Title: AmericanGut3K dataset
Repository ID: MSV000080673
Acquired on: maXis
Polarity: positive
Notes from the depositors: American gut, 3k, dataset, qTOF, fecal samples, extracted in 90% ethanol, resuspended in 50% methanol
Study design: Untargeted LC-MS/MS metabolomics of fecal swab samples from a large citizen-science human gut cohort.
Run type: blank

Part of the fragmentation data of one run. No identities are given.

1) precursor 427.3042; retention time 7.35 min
107.084 7% / 131.994 10% / 233.167 5% / 237.998 5% /
242.933 5% / 251.232 5% / 297.199 8% / 305.287 4% /
307.283 7% / 336.349 6% / 347.152 6% / 348.285 6% /
348.820 6% / 379.380 7% / 380.281 5% / 407.218 4% /
409.127 6% / 411.291 5% / 420.213 8% / 425.276 5% /
427.304 100%

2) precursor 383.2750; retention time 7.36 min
77.041 4% / 115.959 6% / 129.055 5% / 154.047 6% /
177.095 4% / 194.093 7% / 206.976 4% / 217.158 7% /
229.933 4% / 256.915 5% / 272.887 6% / 281.068 5% /
282.278 5% / 290.810 5% / 296.324 5% / 303.104 4% /
304.089 6% / 309.055 8% / 311.307 4% / 315.205 4% /
329.261 6% / 332.299 4% / 335.301 6% / 337.354 6% /
358.004 3% / 381.325 9% / 381.357 5% / 383.276 100%

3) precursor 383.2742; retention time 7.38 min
95.007 9% / 95.045 6% / 107.083 9% / 139.108 8% /
143.009 13% / 143.082 12% / 145.082 7% / 223.123 7% /
250.165 10% / 254.263 7% / 296.301 14% / 296.855 8% /
307.814 7% / 324.791 8% / 333.273 9% / 337.216 7% /
364.211 10% / 366.369 7% / 374.958 6% / 381.257 7% /
381.325 34% / 381.390 6% / 383.277 100%

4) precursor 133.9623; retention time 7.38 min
122.966 5% / 123.964 100% / 125.967 2% / 131.958 2% /
133.959 26%

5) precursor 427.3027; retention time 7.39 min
123.111 6% / 129.052 3% / 146.102 6% / 163.151 6% /
187.961 4% / 207.185 3% / 217.805 5% / 227.136 6% /
240.933 6% / 281.248 6% / 323.147 3% / 325.136 5% /
335.304 4% / 364.003 4% / 380.429 4% / 387.827 7% /
388.304 3% / 389.237 3% / 391.011 4% / 392.366 3% /
393.966 4% / 399.863 3% / 403.239 4% / 422.708 3% /
425.192 6% / 425.284 5% / 425.342 4% / 427.303 100%

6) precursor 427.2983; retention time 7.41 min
82.946 5% / 131.084 4% / 136.120 5% / 151.036 6% /
165.095 7% / 169.106 4% / 176.944 4% / 200.170 4% /
212.193 4% / 221.115 5% / 232.115 4% / 239.237 6% /
245.232 4% / 266.938 4% / 269.160 4% / 274.268 5% /
309.073 6% / 311.261 5% / 311.290 6% / 331.988 4% /
350.148 4% / 366.373 5% / 371.193 5% / 372.338 4% /
396.166 7% / 425.375 6% / 425.442 6% / 427.303 100%

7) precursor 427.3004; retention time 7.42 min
111.040 3% / 137.014 4% / 163.985 4% / 171.136 3% /
262.101 4% / 268.967 6% / 293.203 3% / 301.085 5% /
305.282 4% / 317.281 3% / 324.820 3% / 333.836 3% /
340.327 3% / 343.759 3% / 353.180 4% / 380.320 3% /
382.297 3% / 383.217 6% / 384.841 3% / 394.884 8% /
407.356 3% / 408.346 3% / 411.268 3% / 423.485 3% /
425.178 8% / 425.282 3% / 425.366 3% / 427.304 100%

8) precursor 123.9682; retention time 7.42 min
92.948 32% / 105.030 37% / 109.940 100% / 113.962 86% /
119.988 29%

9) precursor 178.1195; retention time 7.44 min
85.945 3% / 91.060 6% / 95.082 3% / 119.047 20% /
120.053 7% / 141.958 7% / 160.085 4% / 178.121 100%

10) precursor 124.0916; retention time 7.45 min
99.945 100%

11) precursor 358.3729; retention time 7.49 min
78.005 7% / 85.067 7% / 120.103 10% / 135.113 5% /
157.084 6% / 157.108 9% / 158.038 7% / 179.083 7% /
218.870 4% / 292.267 4% / 298.065 7% / 315.228 6% /
319.839 4% / 334.288 5% / 338.337 13% / 340.356 10% /
341.118 5% / 341.158 5% / 341.998 7% / 356.248 4% /
356.360 4% / 358.370 100%

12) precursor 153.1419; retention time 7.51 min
114.965 9% / 130.018 7% / 151.039 10% / 153.139 100%

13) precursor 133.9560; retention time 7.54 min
79.056 6% / 105.953 2% / 122.968 7% / 123.964 100% /
131.959 3% / 133.959 37%

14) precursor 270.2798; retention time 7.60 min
141.963 6% / 161.987 7% / 193.119 7% / 213.131 7% /
217.191 7% / 226.246 8% / 233.152 6% / 238.256 10% /
245.956 8% / 251.201 10% / 270.282 100%

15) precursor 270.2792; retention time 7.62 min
85.100 5% / 135.114 3% / 172.166 3% / 207.176 3% /
217.938 4% / 226.165 4% / 226.251 4% / 230.214 4% /
252.234 4% / 254.248 3% / 270.281 100%

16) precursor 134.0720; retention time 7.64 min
95.047 6% / 105.951 12% / 121.966 4% / 123.963 100% /
124.968 8% / 125.990 3% / 134.072 71%

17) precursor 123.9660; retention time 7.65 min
99.948 19% / 100.949 3% / 109.944 4% / 110.944 4% /
112.955 5% / 113.964 6% / 115.939 3% / 121.967 4% /
123.964 100%

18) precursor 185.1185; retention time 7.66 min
122.913 7% / 126.958 7% / 137.971 6% / 138.962 3% /
141.938 6% / 143.145 6% / 143.922 7% / 143.962 3% /
185.116 100%

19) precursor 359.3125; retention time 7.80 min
85.098 36% / 88.074 32% / 95.084 32% / 101.062 34% /
115.966 39% / 152.154 30% / 154.138 32% / 162.905 54% /
168.868 27% / 168.925 34% / 213.866 35% / 214.108 30% /
219.057 28% / 219.904 24% / 226.246 27% / 248.150 26% /
253.051 26% / 255.229 32% / 267.279 49% / 285.276 80% /
292.279 45% / 293.739 35% / 308.870 66% / 336.890 61% /
340.208 28% / 340.365 27% / 341.302 100% / 344.337 39%

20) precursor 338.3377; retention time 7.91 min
81.068 6% / 84.092 7% / 86.057 6% / 97.102 5% /
100.074 7% / 111.115 13% / 114.093 10% / 128.110 6% /
128.141 7% / 133.098 6% / 135.115 7% / 142.160 6% /
149.132 7% / 151.154 8% / 157.163 7% / 162.907 8% /
170.080 7% / 185.173 5% / 200.861 5% / 205.903 5% /
212.199 7% / 214.095 5% / 214.203 6% / 226.218 7% /
282.277 12% / 321.317 15% / 336.328 7% / 338.342 100%

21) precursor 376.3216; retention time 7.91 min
85.066 9% / 110.055 13% / 135.118 6% / 144.979 6% /
189.072 7% / 192.173 6% / 209.081 5% / 316.176 5% /
370.769 6% / 374.338 5% / 376.324 100%

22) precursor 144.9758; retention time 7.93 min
121.966 100% / 122.968 2% / 123.964 2% / 131.961 54%

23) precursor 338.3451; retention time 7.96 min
83.075 6% / 83.086 6% / 85.100 7% / 86.099 8% /
87.048 7% / 95.086 15% / 96.087 6% / 97.068 7% /
111.117 11% / 114.089 10% / 127.076 11% / 128.110 13% /
137.135 8% / 151.091 6% / 151.147 6% / 153.128 6% /
156.141 8% / 184.168 6% / 189.115 7% / 208.186 6% /
226.221 6% / 252.242 6% / 298.277 8% / 314.029 8% /
319.290 9% / 321.316 17% / 322.320 9% / 338.343 100%

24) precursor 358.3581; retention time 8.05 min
117.070 56% / 121.009 44% / 133.982 52% / 135.114 44% /
149.132 35% / 150.066 80% / 200.857 61% / 257.803 30% /
263.242 50% / 265.252 39% / 270.703 37% / 296.297 31% /
307.263 30% / 310.313 39% / 311.319 39% / 313.125 74% /
314.251 30% / 322.990 33% / 331.913 37% / 338.341 70% /
341.186 57% / 356.247 52% / 356.361 100%

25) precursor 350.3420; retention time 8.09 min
85.102 4% / 111.126 3% / 151.143 3% / 164.150 2% /
165.119 4% / 169.891 3% / 179.171 3% / 179.890 3% /
195.122 4% / 205.067 3% / 227.203 3% / 228.229 3% /
231.060 3% / 235.235 3% / 263.884 3% / 279.265 3% /
286.863 2% / 302.105 4% / 302.280 3% / 303.303 4% /
315.197 3% / 317.218 3% / 321.306 3% / 328.808 3% /
331.288 3% / 335.276 3% / 348.331 3% / 350.341 100%

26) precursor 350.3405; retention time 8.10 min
98.983 3% / 101.032 4% / 111.084 4% / 123.121 5% /
130.945 4% / 137.130 4% / 139.117 6% / 230.138 7% /
236.886 4% / 248.868 5% / 257.876 3% / 265.170 4% /
266.849 5% / 267.855 4% / 270.893 5% / 285.882 6% /
304.087 5% / 307.303 6% / 310.894 4% / 315.306 3% /
320.984 4% / 330.376 4% / 333.173 4% / 334.144 5% /
335.276 3% / 348.299 4% / 350.340 100%

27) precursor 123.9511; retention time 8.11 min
104.957 96% / 116.973 81% / 121.975 100%

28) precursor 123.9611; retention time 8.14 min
78.032 3% / 84.012 4% / 116.973 3% / 123.964 100%

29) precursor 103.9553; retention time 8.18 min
80.936 100%

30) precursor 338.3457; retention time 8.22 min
85.099 8% / 93.068 10% / 95.084 8% / 97.065 14% /
98.955 6% / 99.071 5% / 99.110 6% / 100.075 6% /
109.101 8% / 114.094 15% / 123.112 6% / 125.094 14% /
135.117 7% / 154.969 9% / 168.166 6% / 182.188 5% /
207.135 5% / 234.236 7% / 241.235 5% / 261.257 5% /
295.847 7% / 301.305 10% / 303.309 9% / 308.908 9% /
312.341 8% / 318.890 5% / 336.326 11% / 338.344 100%

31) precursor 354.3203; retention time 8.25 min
77.004 5% / 91.056 4% / 95.016 5% / 99.062 9% /
101.040 5% / 113.078 21% / 123.042 6% / 129.073 18% /
131.084 5% / 132.096 6% / 146.113 5% / 149.096 5% /
155.092 5% / 167.176 6% / 169.065 6% / 233.170 5% /
243.215 5% / 251.274 5% / 264.237 5% / 295.278 14% /
296.282 5% / 309.920 5% / 313.293 16% / 331.302 100% /
332.306 18% / 333.302 11% / 338.345 12% / 354.319 52%

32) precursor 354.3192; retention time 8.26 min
77.006 17% / 87.062 4% / 95.014 7% / 98.100 4% /
100.067 6% / 101.032 4% / 114.078 6% / 117.057 4% /
117.075 11% / 129.072 5% / 145.106 6% / 147.080 6% /
149.097 4% / 161.097 6% / 181.160 4% / 295.281 17% /
296.287 12% / 297.166 4% / 308.902 4% / 313.250 5% /
313.295 24% / 314.294 11% / 331.248 8% / 331.304 100% /
332.303 29% / 333.320 7% / 350.314 7% / 354.319 61%

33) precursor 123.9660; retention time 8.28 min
100.952 3% / 110.941 5% / 121.966 7% / 123.964 100%

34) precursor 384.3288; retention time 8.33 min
97.103 4% / 116.014 4% / 132.047 4% / 140.111 4% /
146.974 3% / 149.094 3% / 177.169 3% / 184.177 3% /
209.934 3% / 243.122 4% / 258.077 3% / 304.785 2% /
324.323 3% / 325.306 4% / 335.322 3% / 338.349 12% /
339.318 2% / 339.353 3% / 341.099 2% / 341.188 2% /
382.249 5% / 382.278 4% / 382.333 2% / 382.391 3% /
384.328 100%

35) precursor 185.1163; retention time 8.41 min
82.062 7% / 84.935 7% / 114.057 9% / 135.949 14% /
142.955 7% / 185.115 100%

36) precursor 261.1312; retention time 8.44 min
164.903 7% / 213.885 7% / 220.863 6% / 242.877 7% /
259.260 4% / 261.130 100%

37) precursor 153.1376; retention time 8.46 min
135.948 4% / 153.139 100%

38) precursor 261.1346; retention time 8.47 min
113.098 82% / 131.962 85% / 135.084 54% / 141.052 100% /
144.070 64% / 238.866 59% / 249.890 44% / 252.915 72%

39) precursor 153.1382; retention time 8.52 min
95.084 2% / 125.082 2% / 133.961 2% / 135.057 2% /
135.084 2% / 141.984 2% / 153.139 100%

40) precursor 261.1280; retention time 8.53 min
109.103 6% / 125.085 7% / 148.109 4% / 202.154 5% /
215.161 4% / 220.877 8% / 232.040 5% / 245.107 13% /
261.130 100%

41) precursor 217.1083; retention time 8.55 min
115.052 58% / 157.088 56% / 175.095 100% / 193.921 64% /
215.126 32%

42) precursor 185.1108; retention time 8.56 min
83.085 12% / 111.117 8% / 127.980 8% / 143.116 11% /
143.930 6% / 144.917 8% / 149.124 8% / 149.957 9% /
168.100 8% / 169.128 5% / 185.114 100%

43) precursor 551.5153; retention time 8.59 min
95.049 18% / 135.120 16% / 157.122 15% / 158.127 22% /
190.907 23% / 207.111 17% / 219.133 25% / 261.152 18% /
262.263 21% / 268.000 26% / 270.260 17% / 282.274 42% /
283.282 35% / 295.165 21% / 295.272 26% / 296.261 68% /
298.059 16% / 298.270 15% / 298.340 25% / 353.292 16% /
359.232 18% / 373.191 18% / 447.163 22% / 469.316 16% /
493.291 16% / 532.406 15% / 549.336 23% / 551.517 100%

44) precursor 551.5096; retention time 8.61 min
87.042 24% / 153.108 23% / 165.118 24% / 187.078 20% /
193.125 18% / 217.053 21% / 234.994 20% / 261.161 21% /
265.250 19% / 281.290 72% / 282.276 53% / 283.284 65% /
296.257 100% / 298.275 18% / 299.316 19% / 300.292 18% /
328.160 21% / 342.766 19% / 367.351 19% / 382.249 22% /
382.746 18% / 419.874 21% / 496.403 19% / 502.910 20% /
531.318 21% / 535.329 29% / 549.412 29% / 551.517 51%

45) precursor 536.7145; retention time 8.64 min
81.032 26% / 87.044 46% / 115.074 24% / 137.108 29% /
139.048 22% / 149.010 25% / 186.122 62% / 195.146 26% /
203.125 22% / 206.875 31% / 213.121 24% / 215.150 38% /
219.196 22% / 223.060 50% / 244.171 42% / 247.128 22% /
250.968 22% / 262.028 28% / 281.302 31% / 282.277 100% /
283.285 58% / 299.299 28% / 303.155 26% / 355.201 25% /
473.269 24% / 533.419 22% / 534.507 26% / 534.801 25%

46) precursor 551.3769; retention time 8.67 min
99.082 30% / 153.129 20% / 167.013 21% / 177.110 22% /
196.104 25% / 225.039 18% / 237.142 21% / 243.171 25% /
259.154 32% / 279.813 24% / 280.263 28% / 282.279 43% /
296.259 49% / 298.348 65% / 301.166 19% / 310.303 18% /
313.281 20% / 314.338 21% / 374.245 23% / 385.320 17% /
389.270 25% / 392.034 22% / 494.004 19% / 548.054 33% /
548.394 48% / 549.307 30% / 549.466 41% / 551.376 100%

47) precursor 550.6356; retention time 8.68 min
79.065 5% / 100.110 4% / 107.078 3% / 139.145 4% /
141.127 4% / 155.108 5% / 157.116 3% / 178.039 4% /
189.046 5% / 247.005 4% / 268.004 5% / 282.276 8% /
288.088 4% / 298.349 6% / 299.305 6% / 302.183 5% /
307.312 3% / 310.313 5% / 331.098 4% / 383.206 4% /
449.304 4% / 502.494 6% / 513.410 5% / 531.868 4% /
547.365 5% / 548.073 5% / 549.044 3% / 550.628 100%

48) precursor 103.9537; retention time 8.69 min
103.004 100% / 104.012 29%

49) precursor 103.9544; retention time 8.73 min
103.006 44% / 103.135 100%

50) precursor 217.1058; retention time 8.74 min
77.008 4% / 162.123 6% / 194.961 5% / 198.191 4% /
217.105 100%

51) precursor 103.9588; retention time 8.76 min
75.947 100%
